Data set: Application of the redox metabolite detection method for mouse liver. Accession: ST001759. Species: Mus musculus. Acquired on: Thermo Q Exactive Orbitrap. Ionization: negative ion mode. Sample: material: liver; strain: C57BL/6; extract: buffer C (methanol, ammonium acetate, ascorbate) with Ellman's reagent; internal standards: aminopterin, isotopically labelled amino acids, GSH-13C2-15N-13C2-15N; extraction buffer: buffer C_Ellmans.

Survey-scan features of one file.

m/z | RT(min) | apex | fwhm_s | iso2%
230.981 | 3.94 | 7.1e6 | 24 | -
257.963 | 3.94 | 7.0e6 | 6 | -
124.994 | 3.94 | 6.5e6 | 25 | -
216.979 | 3.94 | 4.2e6 | 28 | -
275.972 | 3.94 | 4.1e6 | 25 | -
232.986 | 3.94 | 3.0e6 | 25 | -
162.002 | 3.94 | 3.0e6 | 26 | -
106.996 | 3.94 | 2.8e6 | 21 | -
139.985 | 3.94 | 2.6e6 | 25 | -
198.002 | 3.94 | 2.3e6 | 19 | -
164.989 | 3.94 | 2.1e6 | 21 | -
138.991 | 3.94 | 2.0e6 | 21 | -
173.007 | 3.94 | 1.8e6 | 19 | -
257.951 | 3.94 | 1.7e6 | 6 | -
98.743 | 3.94 | 1.6e6 | 35 | -
212.018 | 3.94 | 1.6e6 | 29 | -
87.996 | 3.94 | 9.2e5 | 13 | -
261.980 | 3.96 | 1.7e7 | 26 | -
261.511 | 3.96 | 8.7e5 | 26 | -
303.975 | 3.97 | 3.3e7 | 28 | -
231.990 | 3.97 | 2.1e7 | 26 | -
227.005 | 3.97 | 1.5e7 | 24 | -
172.023 | 3.97 | 7.6e6 | 26 | -
204.979 | 3.97 | 4.4e6 | 28 | -
123.994 | 3.97 | 2.6e6 | 26 | -
256.974 | 3.97 | 2.1e6 | 22 | -
82.996 | 3.97 | 1.3e6 | 19 | -
274.980 | 3.99 | 6.1e6 | 25 | -
394.944 | 3.99 | 4.7e6 | 18 | -
261.518 | 3.99 | 1.3e6 | 26 | -
257.982 | 3.99 | 2.3e9 | 28 | 9
306.985 | 3.99 | 1.8e8 | 28 | 1
197.987 | 3.99 | 9.8e7 | 28 | -
350.975 | 3.99 | 7.3e7 | 22 | 2
275.979 | 3.99 | 4.8e7 | 25 | -
230.990 | 3.99 | 3.1e7 | 25 | -
791.945 | 3.99 | 2.8e7 | 29 | -
231.982 | 3.99 | 2.1e7 | 26 | -
138.020 | 3.99 | 1.4e7 | 28 | -
397.964 | 3.99 | 1.3e7 | 31 | -
217.987 | 3.99 | 5.0e6 | 29 | -
277.976 | 3.99 | 4.6e6 | 25 | -
171.015 | 3.99 | 3.6e6 | 26 | -
175.010 | 3.99 | 3.4e6 | 25 | -
201.002 | 3.99 | 2.6e6 | 28 | -
301.011 | 3.99 | 2.0e6 | 19 | -
277.995 | 3.99 | 1.8e6 | 10 | -
243.985 | 3.99 | 1.7e6 | 9 | -
259.963 | 3.99 | 1.5e6 | 12 | -
241.974 | 3.99 | 1.3e6 | 19 | -
321.985 | 3.99 | 1.3e6 | 26 | -
233.977 | 3.99 | 1.1e6 | 12 | -
353.975 | 3.99 | 7.6e5 | 12 | -
138.986 | 4.02 | 3.0e8 | 28 | -
152.989 | 4.02 | 1.8e8 | 28 | -
260.981 | 4.02 | 2.9e7 | 26 | -
196.979 | 4.02 | 2.2e7 | 28 | -
200.018 | 4.02 | 1.8e7 | 28 | -
213.992 | 4.02 | 1.2e7 | 28 | -
215.995 | 4.02 | 4.9e6 | 25 | -
135.986 | 4.02 | 4.2e6 | 25 | -
171.988 | 4.02 | 4.0e6 | 31 | -
151.981 | 4.02 | 3.3e6 | 19 | -
134.007 | 4.02 | 2.2e6 | 23 | -
174.002 | 4.02 | 2.2e6 | 28 | -
87.883 | 4.02 | 2.1e6 | 29 | -
176.984 | 4.02 | 1.7e6 | 12 | -
206.990 | 4.02 | 1.6e6 | 6 | -
184.023 | 4.02 | 1.5e6 | 13 | -
159.985 | 4.02 | 1.5e6 | 25 | -
173.026 | 4.02 | 9.4e5 | 9 | -
245.982 | 4.04 | 3.7e6 | 23 | -
234.985 | 4.04 | 8.8e5 | 9 | -
273.976 | 4.04 | 4.5e7 | 26 | -
257.996 | 4.04 | 1.5e7 | 25 | -
242.982 | 4.04 | 1.3e7 | 25 | -
257.993 | 4.04 | 1.1e7 | 28 | -
394.992 | 4.04 | 6.4e6 | 33 | -
244.973 | 4.04 | 5.7e6 | 23 | -
394.987 | 4.04 | 4.3e6 | 33 | -
257.959 | 4.04 | 4.0e6 | 7 | -
228.979 | 4.04 | 2.7e6 | 23 | -
214.987 | 4.04 | 2.6e6 | 28 | -
177.979 | 4.04 | 2.6e6 | 28 | -
398.956 | 4.04 | 2.5e6 | 4 | -
225.997 | 4.04 | 2.3e6 | 19 | -
262.983 | 4.04 | 2.1e6 | 16 | -
112.987 | 4.04 | 2.1e6 | 25 | -
111.994 | 4.04 | 2.0e6 | 28 | -
123.999 | 4.04 | 2.0e6 | 19 | -
168.046 | 4.04 | 1.6e6 | 23 | -
153.989 | 4.04 | 1.4e6 | 10 | -
215.987 | 4.04 | 1.4e6 | 7 | -
286.971 | 4.04 | 1.1e6 | 11 | -
261.990 | 4.04 | 9.8e5 | 13 | -
261.973 | 4.06 | 4.0e6 | 16 | -
203.995 | 4.07 | 5.9e6 | 25 | -
197.977 | 4.07 | 1.9e6 | 7 | -
205.974 | 4.07 | 1.5e6 | 28 | -
394.930 | 4.09 | 9.8e5 | 6 | -
155.993 | 4.09 | 4.5e6 | 12 | -
305.978 | 4.09 | 1.2e6 | 4 | -
214.995 | 4.09 | 1.1e6 | 7 | -
146.007 | 4.09 | 9.2e5 | 7 | -
257.947 | 4.09 | 9.0e5 | 6 | -
78.906 | 4.09 | 8.1e5 | 32 | -
394.915 | 4.09 | 8.0e5 | 6 | -
105.022 | 4.09 | 5.3e5 | 6 | -
257.955 | 4.12 | 2.0e6 | 6 | -
202.013 | 4.12 | 1.3e6 | 15 | -
235.977 | 4.12 | 9.2e5 | 3 | -
277.983 | 4.12 | 5.8e5 | 6 | -
103.040 | 4.14 | 1.3e6 | 7 | -
416.947 | 4.14 | 1.1e6 | 22 | -
154.963 | 4.14 | 8.2e5 | 9 | -
134.047 | 4.14 | 7.4e5 | 13 | -
171.139 | 4.14 | 6.9e5 | 419 | -
260.969 | 4.14 | 6.3e5 | 7 | -
307.004 | 4.14 | 6.0e5 | 6 | -
394.758 | 4.14 | 5.5e5 | 5 | -
199.170 | 4.16 | 8.2e5 | 213 | -
258.094 | 4.16 | 7.6e5 | 6 | -
258.998 | 4.16 | 6.4e5 | 4 | -
325.185 | 4.16 | 6.2e5 | 100 | -
257.951 | 4.16 | 6.1e5 | 7 | -
813.927 | 4.16 | 6.0e5 | 6 | -
283.264 | 4.16 | 5.3e5 | 144 | -
395.000 | 4.19 | 1.1e6 | 3 | -
812.924 | 4.21 | 1.2e6 | 22 | -
257.963 | 4.21 | 6.6e5 | 5 | -
91.022 | 4.26 | 7.0e5 | 24 | -
394.931 | 4.26 | 6.1e5 | 7 | -
135.971 | 4.29 | 7.9e5 | 18 | -
143.108 | 4.31 | 1.1e6 | 49 | -
253.217 | 4.31 | 5.6e5 | 101 | -
94.981 | 4.41 | 3.6e6 | 37 | -
227.202 | 4.41 | 7.1e5 | 171 | -
135.971 | 4.51 | 7.8e5 | 10 | -
138.986 | 4.61 | 7.3e6 | 19 | -
273.006 | 4.63 | 8.6e5 | 21 | -
277.009 | 4.63 | 5.8e5 | 22 | -
362.993 | 4.65 | 1.3e7 | 24 | -
228.013 | 4.66 | 1.3e7 | 24 | 4
198.015 | 4.66 | 3.2e6 | 24 | -
135.971 | 4.66 | 8.0e5 | 9 | -
275.013 | 4.68 | 1.3e7 | 24 | 1
363.997 | 4.68 | 2.0e6 | 22 | 6
269.039 | 4.68 | 1.6e6 | 21 | -
245.015 | 4.68 | 1.4e6 | 23 | -
726.997 | 4.68 | 1.1e6 | 18 | 14
166.018 | 4.68 | 7.1e5 | 19 | -
272.002 | 4.71 | 5.8e6 | 24 | -
758.970 | 4.71 | 3.2e6 | 27 | 18
157.123 | 4.71 | 8.2e5 | 49 | -
181.051 | 4.71 | 5.4e5 | 22 | -
91.022 | 4.73 | 8.0e5 | 31 | -
122.991 | 4.88 | 1.0e6 | 19 | -
394.987 | 4.88 | 6.5e5 | 6 | -
164.072 | 4.90 | 3.0e6 | 19 | -
111.020 | 4.90 | 2.6e6 | 15 | -
89.024 | 4.93 | 2.5e6 | 6 | -
103.040 | 4.93 | 2.2e6 | 15 | -
426.937 | 4.98 | 9.3e5 | 12 | -
135.971 | 5.00 | 8.3e5 | 16 | -
89.024 | 5.13 | 4.8e7 | 7 | -
138.986 | 5.15 | 2.5e6 | 7 | -
89.024 | 5.23 | 6.0e7 | 7 | -
143.108 | 5.23 | 9.8e5 | 16 | -
135.971 | 5.23 | 7.4e5 | 16 | -
94.981 | 5.30 | 2.9e6 | 27 | -
135.031 | 5.30 | 9.1e5 | 19 | -
89.024 | 5.33 | 6.1e7 | 4 | 1
89.024 | 5.40 | 5.9e7 | 7 | -
187.042 | 5.43 | 4.7e6 | 22 | -
186.046 | 5.43 | 1.1e6 | 22 | -
394.938 | 5.43 | 5.4e5 | 7 | -
130.087 | 5.48 | 3.6e6 | 9 | -
89.024 | 5.55 | 2.2e7 | 6 | -
130.087 | 5.58 | 4.7e6 | 12 | -
89.024 | 5.70 | 5.3e6 | 5 | -
364.991 | 5.75 | 6.6e6 | 24 | -
274.000 | 5.75 | 1.7e6 | 31 | -
89.024 | 5.78 | 3.6e6 | 6 | -
135.971 | 5.78 | 7.8e5 | 12 | -
365.995 | 5.80 | 9.6e5 | 24 | -
94.981 | 5.83 | 1.4e6 | 6 | -
128.035 | 5.83 | 7.5e5 | 9 | -
394.966 | 5.85 | 1.0e8 | 4 | 8
257.981 | 5.85 | 2.2e7 | 3 | 9
306.985 | 5.85 | 7.8e6 | 4 | 8
790.942 | 5.85 | 4.7e6 | 4 | 23
138.986 | 5.85 | 2.9e6 | 4 | 4
229.987 | 5.85 | 2.1e6 | 3 | 8
350.976 | 5.85 | 9.6e5 | 3 | 8
260.993 | 5.85 | 6.8e5 | 4 | -
110.991 | 5.85 | 5.3e5 | 6 | -
135.971 | 5.90 | 8.4e5 | 4 | -
128.035 | 5.93 | 2.3e6 | 10 | -
143.108 | 5.93 | 1.0e6 | 232 | -
267.073 | 5.95 | 4.4e6 | 18 | 1
135.031 | 5.95 | 1.3e6 | 16 | -
395.969 | 5.98 | 1.3e7 | 3 | -
306.985 | 5.98 | 6.1e6 | 3 | -
790.942 | 5.98 | 3.4e6 | 6 | 24
94.981 | 5.98 | 2.9e6 | 9 | -
259.985 | 5.98 | 1.9e6 | 4 | -
135.971 | 5.98 | 1.5e6 | 10 | -
397.964 | 5.98 | 1.1e6 | 3 | -
91.022 | 5.98 | 8.1e5 | 10 | -
178.992 | 5.98 | 6.8e5 | 6 | -
260.993 | 5.98 | 6.1e5 | 3 | -
130.087 | 6.00 | 3.0e6 | 13 | -
129.019 | 6.05 | 1.5e6 | 13 | -
116.072 | 6.08 | 5.8e5 | 6 | -
94.981 | 6.15 | 2.9e6 | 24 | -
790.942 | 6.15 | 6.4e5 | 6 | 25
187.073 | 6.20 | 2.0e6 | 16 | -
203.083 | 6.20 | 8.9e5 | 21 | -
91.022 | 6.20 | 8.8e5 | 13 | -
173.009 | 6.20 | 6.0e5 | 39 | -
124.991 | 6.23 | 1.3e6 | 10 | 4
394.966 | 6.28 | 6.1e7 | 3 | 8
257.982 | 6.28 | 1.0e7 | 3 | 14
306.985 | 6.28 | 5.0e6 | 3 | 10
790.942 | 6.28 | 3.0e6 | 6 | -
229.987 | 6.28 | 8.7e5 | 3 | 11
364.991 | 6.28 | 7.9e5 | 3 | 7
394.966 | 6.68 | 8.7e7 | 3 | 8
257.982 | 6.68 | 1.6e7 | 3 | 14
306.985 | 6.68 | 7.9e6 | 3 | 9
153.997 | 6.68 | 5.4e6 | 6 | 4
191.020 | 6.68 | 4.2e6 | 26 | -
129.019 | 6.68 | 3.6e6 | 29 | -
790.942 | 6.68 | 3.4e6 | 6 | -
138.986 | 6.68 | 2.0e6 | 6 | -
426.938 | 6.68 | 1.6e6 | 3 | 13
135.971 | 6.68 | 1.6e6 | 44 | -
229.987 | 6.68 | 1.4e6 | 3 | -
169.992 | 6.68 | 1.3e6 | 6 | -
152.989 | 6.68 | 8.8e5 | 6 | -
148.994 | 6.68 | 7.9e5 | 6 | -
364.991 | 6.68 | 7.6e5 | 3 | 7
792.940 | 6.68 | 7.5e5 | 6 | -
260.993 | 6.68 | 6.9e5 | 3 | -
178.992 | 6.68 | 6.4e5 | 6 | -
94.981 | 6.70 | 2.9e6 | 39 | -
182.964 | 6.70 | 1.4e6 | 577 | -
91.022 | 6.70 | 9.4e5 | 33 | -
151.026 | 6.83 | 3.9e6 | 20 | -
394.966 | 6.93 | 1.9e7 | 5 | 8
306.986 | 6.93 | 1.4e6 | 3 | 8
394.966 | 7.00 | 2.3e7 | 3 | 8
257.982 | 7.00 | 2.1e6 | 3 | 13
306.985 | 7.00 | 1.6e6 | 3 | 9
790.942 | 7.00 | 9.9e5 | 6 | -
116.072 | 7.08 | 1.9e6 | 18 | -
394.965 | 7.13 | 4.0e7 | 5 | 1
306.985 | 7.13 | 3.0e6 | 5 | 1
426.937 | 7.13 | 6.4e5 | 5 | 14
257.981 | 7.16 | 4.7e6 | 5 | 12
396.960 | 7.16 | 3.3e6 | 5 | -
790.942 | 7.16 | 1.7e6 | 5 | -
91.022 | 7.16 | 9.7e5 | 21 | -
169.992 | 7.16 | 6.9e5 | 6 | -
152.989 | 7.16 | 6.8e5 | 6 | -
138.986 | 7.16 | 6.5e5 | 6 | -
391.572 | 7.21 | 5.8e5 | 15 | -
394.966 | 7.25 | 3.0e7 | 3 | 8
257.982 | 7.25 | 3.0e6 | 3 | 14
306.985 | 7.25 | 2.2e6 | 3 | 9
784.155 | 7.26 | 5.5e5 | 18 | -
129.019 | 7.31 | 9.5e5 | 12 | -
105.019 | 7.33 | 1.5e6 | 12 | -
206.031 | 7.33 | 6.2e5 | 21 | -
114.056 | 7.36 | 6.3e5 | 11 | -
394.966 | 7.38 | 8.3e7 | 3 | 8
257.981 | 7.38 | 1.0e7 | 3 | 16
306.985 | 7.38 | 6.8e6 | 3 | 9
426.937 | 7.38 | 1.1e6 | 3 | 14
364.991 | 7.38 | 7.9e5 | 3 | 10
260.993 | 7.38 | 7.2e5 | 3 | 9
229.987 | 7.38 | 5.8e5 | 3 | -
790.942 | 7.38 | 3.0e6 | 6 | 23
94.981 | 7.38 | 2.8e6 | 27 | -
138.986 | 7.38 | 7.8e5 | 6 | -
91.022 | 7.43 | 9.1e5 | 9 | -
114.056 | 7.43 | 6.9e5 | 9 | -
394.965 | 7.46 | 4.3e7 | 4 | 8
257.981 | 7.46 | 5.1e6 | 3 | 11
153.997 | 7.46 | 3.9e6 | 12 | -
306.985 | 7.46 | 3.0e6 | 4 | 8
180.067 | 7.46 | 1.0e6 | 18 | -
152.989 | 7.46 | 8.8e5 | 11 | -
169.992 | 7.46 | 8.6e5 | 11 | -
426.937 | 7.46 | 6.5e5 | 6 | 15
135.971 | 7.48 | 9.9e5 | 32 | -
283.068 | 7.53 | 1.1e6 | 17 | -
135.030 | 7.58 | 5.6e5 | 6 | -
91.022 | 7.63 | 9.5e5 | 20 | -
394.966 | 7.68 | 7.6e7 | 3 | 8
257.982 | 7.68 | 1.1e7 | 3 | 11
306.986 | 7.68 | 5.9e6 | 3 | 8
153.997 | 7.68 | 5.3e6 | 6 | 4
790.942 | 7.68 | 3.5e6 | 5 | -
152.989 | 7.68 | 1.5e6 | 6 | -
169.992 | 7.68 | 1.4e6 | 6 | -
138.986 | 7.68 | 1.4e6 | 6 | -
229.987 | 7.68 | 9.4e5 | 3 | -
364.991 | 7.68 | 6.7e5 | 3 | -
350.976 | 7.68 | 6.2e5 | 3 | -
426.937 | 7.68 | 5.9e5 | 3 | 14
394.966 | 7.76 | 4.4e7 | 3 | 8
257.982 | 7.76 | 3.5e6 | 3 | 17
306.985 | 7.76 | 3.5e6 | 3 | 9
426.938 | 7.76 | 5.7e5 | 3 | 14
335.050 | 7.83 | 5.9e5 | 14 | -
163.025 | 7.86 | 7.4e6 | 23 | 1
167.021 | 7.86 | 6.7e6 | 20 | 1
103.004 | 7.86 | 2.1e6 | 20 | -
331.054 | 7.86 | 1.3e6 | 17 | 2
394.966 | 7.90 | 2.2e7 | 4 | 8
257.982 | 7.90 | 2.1e6 | 3 | 13
306.985 | 7.90 | 1.5e6 | 4 | 9
335.043 | 7.91 | 5.6e5 | 6 | -
790.942 | 7.91 | 5.6e5 | 4 | -
135.971 | 7.93 | 7.8e5 | 6 | -
307.048 | 7.93 | 6.9e5 | 12 | -
403.556 | 7.96 | 8.3e5 | 14 | -
254.698 | 7.96 | 6.9e5 | 14 | -
394.965 | 8.01 | 4.0e7 | 3 | 8
257.982 | 8.01 | 3.2e6 | 3 | 16
306.986 | 8.01 | 3.2e6 | 3 | 8
165.041 | 8.03 | 1.7e6 | 21 | -
279.053 | 8.03 | 1.0e6 | 11 | -
135.030 | 8.06 | 1.0e7 | 18 | 1
226.997 | 8.06 | 1.9e6 | 36 | 33
383.115 | 8.06 | 7.6e5 | 15 | 2
316.991 | 8.08 | 1.0e6 | 17 | -
245.043 | 8.13 | 1.0e6 | 15 | -
145.014 | 8.16 | 7.7e6 | 20 | 1
394.966 | 8.21 | 1.3e7 | 3 | 8
306.986 | 8.21 | 8.6e5 | 3 | 7
257.982 | 8.21 | 7.9e5 | 3 | 20
91.022 | 8.26 | 9.7e5 | 33 | -
572.081 | 8.26 | 8.7e5 | 12 | -
394.966 | 8.38 | 3.3e7 | 3 | 8
306.985 | 8.38 | 2.5e6 | 3 | 9
257.982 | 8.38 | 2.1e6 | 3 | 21
89.024 | 8.46 | 1.4e6 | 83 | -
173.009 | 8.49 | 6.0e5 | 69 | -
139.985 | 8.51 | 1.6e6 | 9 | 9
394.966 | 8.59 | 5.4e7 | 3 | 8
306.985 | 8.59 | 4.7e6 | 3 | 8
790.942 | 8.59 | 4.4e6 | 6 | -
257.982 | 8.59 | 3.6e6 | 3 | 20
153.997 | 8.59 | 3.3e6 | 6 | 4
101.024 | 8.59 | 9.0e5 | 12 | -
71.014 | 8.59 | 7.9e5 | 11 | -
135.971 | 8.59 | 7.4e5 | 49 | -
426.938 | 8.59 | 7.4e5 | 3 | -
169.992 | 8.59 | 6.4e5 | 6 | -
215.033 | 8.64 | 6.6e5 | 24 | 27
383.101 | 8.66 | 7.5e6 | 12 | -
382.104 | 8.66 | 1.9e6 | 12 | -
177.041 | 8.66 | 6.1e5 | 16 | -
399.096 | 8.68 | 3.5e6 | 10 | 3
195.051 | 8.69 | 8.1e7 | 16 | 1
113.024 | 8.69 | 2.0e6 | 12 | -
398.099 | 8.71 | 8.7e5 | 8 | -
353.090 | 8.71 | 6.4e5 | 12 | 5
101.024 | 8.71 | 1.7e6 | 7 | -
384.104 | 8.71 | 9.4e5 | 13 | 4
369.085 | 8.71 | 6.3e5 | 9 | -
165.041 | 8.74 | 3.8e6 | 15 | -
154.062 | 8.76 | 4.1e6 | 13 | 1
94.981 | 8.76 | 3.1e6 | 70 | -
89.024 | 8.76 | 3.0e6 | 24 | -
367.106 | 8.76 | 1.7e6 | 20 | -
288.120 | 8.76 | 1.6e6 | 13 | -
179.056 | 8.76 | 1.6e6 | 31 | -
353.054 | 8.76 | 1.0e6 | 14 | -
331.555 | 8.76 | 5.3e5 | 12 | -
101.024 | 8.79 | 1.7e6 | 7 | -
143.035 | 8.79 | 6.1e5 | 34 | -
394.965 | 8.81 | 5.3e6 | 4 | -
371.084 | 8.81 | 3.8e6 | 9 | -
379.069 | 8.81 | 2.3e6 | 9 | 3
363.074 | 8.81 | 2.1e6 | 9 | 3
664.120 | 8.81 | 1.2e6 | 12 | -
378.073 | 8.81 | 6.0e5 | 8 | -
362.078 | 8.81 | 5.6e5 | 9 | -
191.020 | 8.84 | 4.2e6 | 21 | -
119.035 | 8.84 | 8.6e5 | 25 | -
113.024 | 8.86 | 2.6e6 | 10 | -
367.052 | 8.86 | 2.4e6 | 16 | -
87.009 | 8.86 | 1.3e6 | 10 | -
115.004 | 8.88 | 8.4e6 | 7 | -
129.019 | 8.91 | 2.1e6 | 73 | -
71.014 | 8.91 | 1.4e6 | 6 | -
161.046 | 8.91 | 8.0e5 | 38 | -
